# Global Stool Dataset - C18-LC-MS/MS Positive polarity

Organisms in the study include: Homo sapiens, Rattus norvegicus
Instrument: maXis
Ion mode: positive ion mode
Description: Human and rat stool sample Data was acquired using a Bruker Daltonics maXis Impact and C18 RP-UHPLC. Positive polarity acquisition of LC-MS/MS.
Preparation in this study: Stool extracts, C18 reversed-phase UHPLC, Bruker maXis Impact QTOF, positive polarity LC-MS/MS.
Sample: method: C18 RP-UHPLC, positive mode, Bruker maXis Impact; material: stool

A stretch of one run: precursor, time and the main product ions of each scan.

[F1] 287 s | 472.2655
472.2641,347;
469.2557,60;
457.2497,84;
433.2869,130;
432.2846,525;
414.2535,77;
374.2871,49;
368.2652,93;
358.2470,120;
348.1809,187;
347.1783,1000;
346.1900,101;
345.1858,277;
329.1677,58;
303.1880,103;
301.1703,94;
290.1064,50;
288.1622,53;
285.1918,88;
275.2157,54;
239.1850,136;
199.1536,60;
189.0949,48;
182.0949,83;
181.1090,67;
180.1051,286;
169.0801,47;
168.0788,89;
166.0906,62;
161.1367,61;
145.1056,63;
136.0794,63;
130.0882,53;
126.0936,90;
112.1138,116;
105.0711,48

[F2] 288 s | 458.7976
457.2550,119;
443.2547,121;
438.2354,115;
412.2719,125;
344.1589,115;
335.1394,123;
333.1916,150;
331.1728,301;
315.1413,228;
314.1564,116;
313.1665,124;
311.1447,112;
294.1440,130;
271.1494,122;
260.1428,116;
245.1894,289;
227.1871,112;
219.1139,113;
213.1648,416;
199.1817,124;
186.1733,164;
185.1690,770;
180.1046,1000;
168.1045,180;
168.0798,245;
166.0922,160;
164.0703,142;
148.0816,142;
144.0775,142;
133.0885,165;
132.1041,147;
126.0962,135;
124.0796,113;
123.0493,137;
121.0925,134;
120.0839,452

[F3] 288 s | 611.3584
611.3573,1000;
609.3424,180;
608.8394,28;
608.3192,26;
591.3325,30;
565.3240,29;
488.2797,25;
487.2719,205;
486.3355,44;
486.2702,634;
484.2511,65;
472.2800,47;
471.2781,335;
470.2743,759;
469.2649,28;
468.2618,37;
466.2440,30;
347.1946,41;
346.1916,162;
345.1884,758;
344.2313,31;
344.1811,253;
343.1717,188;
319.1643,33;
316.1843,49;
315.1789,35;
306.0834,35;
305.1887,56;
289.1646,28;
285.1617,25;
181.1077,26;
180.1057,170;
166.0913,76;
142.0895,41;
133.0878,39;
126.0955,36

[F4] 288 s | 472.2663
472.2656,207;
470.2772,24;
432.2835,124;
358.2447,28;
349.1794,28;
348.1808,205;
347.1790,1000;
346.1795,25;
345.1894,110;
329.1637,38;
303.1843,32;
302.1743,34;
301.1715,88;
288.1608,30;
285.1930,40;
273.1416,31;
229.1456,22;
182.0965,62;
181.1073,27;
180.1049,77;
177.1169,22;
168.0795,88;
161.1344,36;
136.0882,25;
133.0900,26;
124.0836,25;
112.1140,43

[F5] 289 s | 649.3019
632.2968,266;
631.2922,531;
510.2157,245;
491.2067,261;
490.2056,331;
478.2068,362;
466.2142,336;
465.2356,503;
464.2282,987;
450.2000,221;
449.1945,300;
440.2292,294;
347.1723,224;
337.1251,734;
328.1426,225;
325.1255,609;
315.1438,846;
311.1499,312;
307.1701,342;
305.2003,364;
305.1790,250;
300.1487,346;
299.1422,660;
297.1322,319;
289.1663,224;
194.1216,287;
181.1038,338;
180.1052,642;
168.1061,245;
167.0923,227;
166.0889,1000;
164.0745,289;
138.0941,273;
133.0897,289;
124.0782,266;
120.0824,257

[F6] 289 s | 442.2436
440.2794,46;
440.1882,49;
380.1380,49;
319.1707,98;
318.1921,43;
318.1534,146;
317.1554,608;
316.1501,102;
315.1396,319;
299.1432,66;
298.1396,54;
288.1916,45;
275.1238,110;
246.1322,46;
213.1586,42;
211.1523,43;
207.1159,44;
196.0991,43;
190.0875,52;
181.1114,104;
180.1058,1000;
175.0816,50;
174.0964,42;
168.1062,68;
166.0851,45;
165.1041,48;
162.0932,60;
160.0805,55;
151.1000,92;
148.0796,60;
138.0949,51;
137.0645,44;
136.0792,48;
134.0990,58;
126.0943,123;
120.0804,61

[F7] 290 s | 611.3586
611.3582,835;
609.3384,29;
593.3424,28;
488.2732,50;
487.2762,233;
486.2718,727;
472.2838,63;
471.2786,337;
470.2761,1000;
347.1924,30;
346.1917,237;
345.1891,979;
344.1802,66;
343.1736,28;
327.1764,22;
319.1730,27;
180.1051,87;
178.0894,25;
166.0895,100;
142.0894,52;
126.0945,33;
124.0784,55

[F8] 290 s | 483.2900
481.2725,176;
481.2223,89;
438.3138,125;
391.2178,112;
360.1905,93;
344.1598,91;
313.1712,110;
307.1671,107;
221.1391,138;
188.1096,84;
181.1101,161;
180.1057,264;
179.1167,90;
178.1204,87;
177.1156,868;
176.0794,100;
168.1074,95;
168.0679,95;
166.0939,196;
159.0904,127;
156.0846,188;
144.0809,344;
133.0883,1000;
132.0822,101;
131.0735,85;
126.0937,121;
124.0864,95;
120.0829,124;
110.0726,125;
102.0700,268

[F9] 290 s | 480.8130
479.2607,167;
479.1917,99;
438.2916,129;
432.2587,99;
419.2203,101;
418.1969,134;
347.1696,132;
331.1768,109;
326.1246,178;
239.1472,98;
238.1175,137;
234.1323,107;
221.1436,213;
194.0802,120;
190.1297,111;
188.1071,155;
187.0906,104;
181.1041,157;
180.1050,771;
178.0909,113;
177.1141,553;
168.1048,188;
166.0892,129;
159.0887,109;
155.1014,101;
146.0992,150;
144.0796,243;
137.0648,100;
134.0932,148;
133.0886,1000;
131.0749,101;
124.0825,139;
122.0693,113;
110.0743,198;
108.0881,114;
102.0693,279

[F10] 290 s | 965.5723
965.5704,1000;
963.3920,20;
962.6375,25;
962.5345,15;
961.5816,18;
945.5494,18;
944.6013,17;
865.3221,14;
820.2365,21;
665.5756,14;
599.7212,15;
532.6805,14;
486.2825,14;
465.2116,16;
418.2165,15;
413.1667,14;
397.1938,17;
378.1503,14;
336.1241,16;
324.1165,15;
315.2299,18;
307.2032,15;
303.1640,14;
302.1602,15;
289.1575,18;
288.1205,15;
275.1020,18;
257.1144,16;
181.0564,19;
180.1060,35;
178.1182,19;
177.1134,29;
168.1017,23;
138.0892,16;
134.0931,22;
133.0874,55

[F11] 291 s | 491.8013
490.2276,202;
489.2132,133;
469.2689,133;
348.1846,132;
335.1298,226;
329.0692,149;
316.1275,133;
313.0747,131;
304.1169,140;
303.1787,146;
267.1254,137;
251.0858,180;
249.1139,153;
243.0798,132;
233.1676,143;
229.1604,243;
220.1339,152;
212.1048,148;
207.1156,194;
198.0920,158;
189.0493,168;
188.0579,193;
186.0941,246;
186.0604,223;
182.1080,159;
181.1070,152;
180.1071,1000;
177.1150,359;
175.1016,178;
166.0927,452;
164.0743,190;
162.0957,154;
133.0890,450;
126.0953,218;
120.0834,262;
102.0686,142

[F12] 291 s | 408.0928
408.0935,35;
365.1961,39;
362.0505,38;
332.0762,27;
316.0704,22;
314.0662,22;
306.0819,23;
306.0385,111;
305.0465,93;
304.0435,353;
289.0321,35;
288.0283,300;
287.0348,181;
286.0322,1000;
285.1648,23;
260.0338,138;
259.0386,48;
258.0366,341;
232.0412,21;
230.0395,48;
180.1040,27;
178.0927,20;
132.0818,23

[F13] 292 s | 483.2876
481.2655,320;
481.1966,261;
361.1930,486;
361.1424,277;
360.1763,232;
359.2119,170;
358.1835,233;
352.0958,219;
339.1483,193;
303.0827,279;
291.1464,178;
275.0999,200;
267.1211,259;
210.1139,211;
196.1081,185;
195.1243,176;
194.0860,324;
193.1004,398;
191.1196,170;
191.0855,196;
187.0459,203;
180.1035,1000;
179.0948,187;
177.1137,282;
176.0768,173;
166.0896,245;
164.0732,188;
162.0923,172;
158.0683,183;
156.0798,199;
144.0822,334;
133.0871,817;
125.1000,199;
120.0822,204;
110.0711,203;
102.0718,279

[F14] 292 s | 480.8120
479.2037,157;
418.1975,157;
390.1363,161;
358.1874,208;
358.1344,157;
357.1897,159;
357.1433,169;
327.1714,197;
326.1312,314;
298.1284,166;
294.1425,157;
287.1489,190;
285.1677,158;
267.0969,172;
254.1097,157;
238.1122,186;
236.0840,202;
221.1430,229;
193.1084,195;
191.0821,169;
188.0798,190;
181.1111,294;
180.1033,1000;
177.1148,234;
177.0589,169;
173.1313,234;
159.0881,263;
156.0794,267;
146.0982,222;
144.0802,290;
137.0656,166;
133.0873,421;
129.1047,161;
126.0883,186;
120.0834,340;
105.0690,213

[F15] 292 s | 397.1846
397.1884,145;
395.1974,117;
391.1330,52;
353.1860,80;
353.1481,75;
352.1791,390;
351.1754,980;
288.0258,79;
274.1604,68;
273.1638,236;
272.1326,102;
271.1003,55;
269.1531,57;
234.1102,64;
227.0576,73;
222.1203,50;
213.1382,52;
191.0921,141;
190.0898,1000;
180.1055,117;
168.1030,177;
167.0955,79;
166.0892,74;
165.0810,52;
164.0742,220;
162.0943,83;
150.0928,58;
146.1001,137;
144.0823,108;
132.0849,58;
131.0749,84;
130.0666,107;
126.0953,75;
118.0671,226;
117.0726,87;
106.0677,93

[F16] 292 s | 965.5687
965.5764,1000;
961.0496,65;
959.9161,74;
959.2941,65;
954.5103,77;
793.1977,69;
729.2967,80;
667.2191,85;
573.1547,73;
571.2433,76;
567.2595,76;
543.1351,77;
525.1920,70;
522.7203,88;
497.2102,74;
493.1338,67;
490.1872,68;
478.1615,73;
475.2292,68;
473.2625,92;
468.1305,75;
465.2159,66;
456.1869,71;
333.1597,72;
322.1201,77;
319.2475,66;
307.1639,75;
305.1903,109;
290.1478,80;
247.1216,68;
229.1545,66;
211.1576,98;
180.1041,264;
166.0952,81;
163.0336,106;
133.0875,70

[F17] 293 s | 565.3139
565.3131,390;
563.3083,41;
563.2391,26;
547.2560,26;
546.2645,26;
491.2455,26;
442.2430,64;
441.2303,70;
440.2267,385;
438.1622,26;
423.1976,30;
398.2436,59;
397.2418,137;
396.2295,26;
345.1906,25;
283.1516,28;
274.1615,45;
273.1599,194;
272.1565,1000;
271.1490,678;
263.1284,25;
263.0949,35;
262.0890,238;
260.1093,32;
258.1141,27;
257.1310,33;
255.0734,26;
235.1170,26;
203.0756,34;
180.1048,147;
178.0947,30;
175.1004,28;
168.1053,31;
166.0882,28;
126.0977,27;
124.0817,24

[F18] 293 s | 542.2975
542.2980,1000;
540.2853,43;
510.3037,50;
498.3022,31;
443.2545,28;
442.2407,64;
419.2079,34;
417.2104,35;
416.2102,24;
383.2288,32;
382.2163,112;
318.1580,60;
317.1562,205;
315.1399,27;
299.1423,31;
293.1903,25;
257.1323,67;
252.1270,24;
251.1183,49;
240.1065,33;
239.1057,25;
224.0918,29;
217.1008,30;
210.1204,24;
207.1302,35;
180.1051,104;
175.0445,26;
168.1045,101;
167.0954,43;
166.0875,101;
156.0798,30;
152.0756,29;
150.0948,61;
150.0584,60;
126.0942,40;
120.0846,28

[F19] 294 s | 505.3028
479.2571,54;
453.1396,49;
419.2374,70;
383.1285,47;
331.1844,82;
309.1959,55;
287.1543,49;
278.1432,47;
265.1633,55;
221.1420,130;
210.0920,79;
206.1062,49;
200.0430,49;
199.1275,51;
188.1069,95;
181.1111,83;
180.1062,169;
177.1147,705;
175.1002,62;
168.1048,73;
166.0914,142;
159.0951,53;
155.1020,84;
150.0952,52;
146.0948,150;
144.0783,397;
134.0921,108;
133.0888,1000;
124.0842,74;
115.0757,51;
102.0704,291

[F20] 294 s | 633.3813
512.2502,194;
511.2363,26;
510.2344,52;
469.2660,282;
468.2570,47;
467.2492,29;
466.2404,30;
345.1844,39;
344.1796,1000;
343.1718,830;
326.2509,43;
271.1472,37;
213.1638,53;
185.1707,26;
180.1053,63;
177.1145,21;
133.0892,37;
120.0821,34

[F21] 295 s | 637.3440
637.3456,368;
513.2582,39;
512.2557,110;
470.2744,55;
469.2719,152;
468.2643,25;
346.1896,27;
345.1871,182;
344.1852,1000;
343.1765,376

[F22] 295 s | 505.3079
375.2084,113;
355.0800,92;
347.1649,94;
344.1880,96;
332.1723,85;
303.1727,92;
299.0850,83;
274.1127,94;
264.1302,80;
256.1082,78;
245.1513,79;
221.1458,200;
217.1111,81;
211.0991,114;
210.0899,162;
210.0576,83;
209.0919,88;
201.0776,87;
195.1223,80;
190.1201,90;
180.1073,752;
178.1241,122;
177.1162,705;
175.1019,106;
168.1080,97;
166.0927,208;
155.1061,112;
150.0934,84;
146.1004,116;
144.0787,281;
133.0903,1000;
126.0977,174;
124.0818,140;
120.0827,217;
108.0816,98;
102.0688,148

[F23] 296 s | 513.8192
512.2619,209;
511.3108,177;
470.2691,229;
391.1972,231;
389.2101,181;
386.1351,153;
344.1834,378;
343.1744,1000;
342.2398,147;
336.1230,181;
300.1201,192;
229.1639,173;
226.1244,164;
225.1328,205;
224.1017,583;
222.1241,148;
208.1004,220;
206.0921,147;
204.1084,144;
201.1004,192;
196.0951,143;
192.0735,151;
182.0886,145;
181.1009,157;
180.1071,741;
178.0924,197;
177.1162,596;
168.1060,272;
166.0907,216;
165.0747,151;
144.0817,259;
133.0902,492;
126.0628,144;
124.0839,161;
123.0472,271;
107.0555,153

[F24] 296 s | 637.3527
637.3512,396;
513.2628,46;
512.2595,139;
470.2788,70;
469.2754,193;
468.2679,21;
346.1926,39;
345.1898,267;
344.1888,1000;
343.1797,502;
271.1537,27

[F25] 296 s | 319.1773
317.1601,113;
299.1852,442;
286.1725,160;
285.1711,1000;
284.1625,448;
283.1557,214;
272.1557,208;
271.1536,514;
270.1451,515;
269.1366,338;
256.1349,118;
226.1532,132;
225.1434,182;
212.1354,192;
211.1317,707;
198.1223,281;
196.1044,171;
194.1246,486;
180.1094,254;
178.0995,113;
176.1144,131;
170.0866,141;
169.0796,181;
168.0724,143;
166.0902,171;
165.0784,219;
164.0755,335;
154.1282,108;
148.0788,171;
136.0798,247;
134.1023,329;
126.0942,171;
120.0842,152;
116.1118,214;
108.0490,231;
98.1053,113

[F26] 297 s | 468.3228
468.3248,228;
466.2453,32;
466.1729,51;
349.0962,31;
346.1883,56;
345.1905,153;
344.1840,463;
343.1767,100;
329.1628,46;
317.1592,31;
312.1298,34;
305.2010,39;
286.1609,37;
285.1667,77;
271.1589,51;
271.1411,60;
240.1884,33;
233.1769,40;
188.0754,50;
180.1075,132;
179.1001,103;
178.0952,45;
168.1069,36;
166.0889,62;
164.0766,54;
157.0839,147;
156.0824,1000;
152.0800,56;
139.0570,31;
127.1160,207;
125.1029,39;
120.0849,56;
111.0787,49;
110.1099,44;
110.0756,647;
109.1052,127

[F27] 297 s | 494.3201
492.1985,350;
475.2404,260;
470.1972,251;
397.2208,282;
358.1517,289;
340.1352,275;
316.1585,256;
276.1270,245;
271.0956,269;
268.1366,344;
250.1555,271;
249.1152,357;
248.1347,256;
232.0928,245;
226.1354,379;
220.9864,273;
219.0744,251;
207.0735,247;
206.1236,344;
206.0855,293;
193.1169,286;
189.1287,251;
186.0985,247;
185.1643,357;
180.1081,1000;
177.1207,289;
168.1087,344;
166.0882,319;
162.1004,262;
146.0988,326;
133.0904,586;
126.0934,445;
124.0860,302;
120.0865,335;
102.0722,308;
95.0536,242

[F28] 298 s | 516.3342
514.2788,129;
390.2143,52;
358.1919,48;
357.1943,98;
345.1587,48;
330.1682,45;
301.1721,59;
263.1492,45;
226.1246,160;
225.1026,55;
224.1026,149;
221.1457,65;
211.1129,67;
210.1175,52;
199.1362,54;
196.1129,45;
194.1276,52;
192.1149,53;
180.1080,324;
177.1174,561;
175.1028,77;
168.1073,118;
166.0917,48;
161.1184,46;
159.1102,73;
155.1039,173;
146.0980,129;
136.0809,59;
134.0932,98;
133.0911,1000;
131.0754,63;
126.0948,47;
124.0861,254;
117.0954,45;
111.0774,57;
102.0715,423

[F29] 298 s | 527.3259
523.2955,46;
508.2912,45;
480.2769,48;
463.2674,54;
391.2072,53;
375.2154,42;
331.1840,73;
303.1567,61;
287.1543,67;
265.1735,42;
243.1287,53;
229.1612,47;
221.1462,196;
199.1340,49;
199.1004,58;
188.1105,89;
185.1341,64;
180.1083,174;
178.1236,53;
177.1186,796;
168.1122,81;
166.0958,216;
155.1041,135;
146.0984,82;
144.0826,429;
134.0941,80;
133.0907,1000;
131.0752,50;
124.0857,154;
117.0948,51;
111.0757,58;
102.0713,237

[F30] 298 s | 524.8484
523.2973,168;
435.2373,59;
393.2263,38;
375.2151,39;
350.2087,44;
331.1808,46;
305.1655,49;
287.1604,57;
283.1987,44;
265.1789,61;
243.1287,73;
221.1458,219;
210.1294,45;
199.1311,39;
185.1345,61;
180.1088,314;
178.1187,94;
177.1183,738;
175.1033,61;
168.1104,44;
166.0945,117;
155.1053,144;
146.0998,76;
144.0816,316;
134.0939,52;
133.0907,1000;
131.0765,70;
124.0854,204;
120.0836,62;
117.0957,66;
111.0809,38;
102.0719,261
